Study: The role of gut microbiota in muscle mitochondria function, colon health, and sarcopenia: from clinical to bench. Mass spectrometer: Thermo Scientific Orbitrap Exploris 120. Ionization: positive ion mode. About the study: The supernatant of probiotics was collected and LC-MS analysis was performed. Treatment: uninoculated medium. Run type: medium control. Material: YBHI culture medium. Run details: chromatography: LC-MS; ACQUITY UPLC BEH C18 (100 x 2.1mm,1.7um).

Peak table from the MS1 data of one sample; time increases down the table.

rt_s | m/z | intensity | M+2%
98 | 214.1 | 7.3e5 | -
98 | 189.1 | 3.4e6 | -
98 | 156.1 | 2.8e6 | -
99 | 158.1 | 2.6e6 | -
99 | 118.1 | 6.6e5 | -
99 | 311.1 | 5.5e5 | -
99 | 125.1 | 3.3e5 | -
99 | 872.1 | 3.0e5 | -
99 | 1192.1 | 2.9e5 | -
100 | 103.1 | 5.2e5 | -
100 | 300.1 | 4.5e5 | -
100 | 253.2 | 2.7e5 | -
100 | 553.1 | 4.1e5 | -
102 | 238.1 | 7.3e5 | -
102 | 255.1 | 6.1e5 | -
102 | 1194.1 | 4.0e5 | -
102 | 1196.1 | 3.4e5 | -
102 | 501.1 | 3.0e5 | -
102 | 1190.1 | 2.8e5 | -
103 | 874.1 | 4.0e5 | -
103 | 192.1 | 3.7e5 | -
104 | 338.0 | 3.6e6 | -
104 | 231.1 | 3.3e6 | -
104 | 717.1 | 2.4e6 | -
104 | 259.1 | 2.3e6 | -
104 | 358.2 | 9.3e5 | -
104 | 110.1 | 7.5e5 | -
104 | 204.1 | 7.1e5 | -
104 | 243.2 | 6.7e5 | -
104 | 162.1 | 3.1e5 | -
104 | 144.1 | 2.5e5 | -
104 | 225.1 | 2.0e6 | -
104 | 364.2 | 1.7e6 | -
104 | 719.1 | 1.2e6 | -
104 | 585.3 | 1.2e6 | -
104 | 390.2 | 1.1e6 | -
104 | 99.0 | 9.7e5 | -
104 | 82.1 | 7.3e5 | -
104 | 70.1 | 6.5e5 | -
104 | 223.1 | 6.5e5 | -
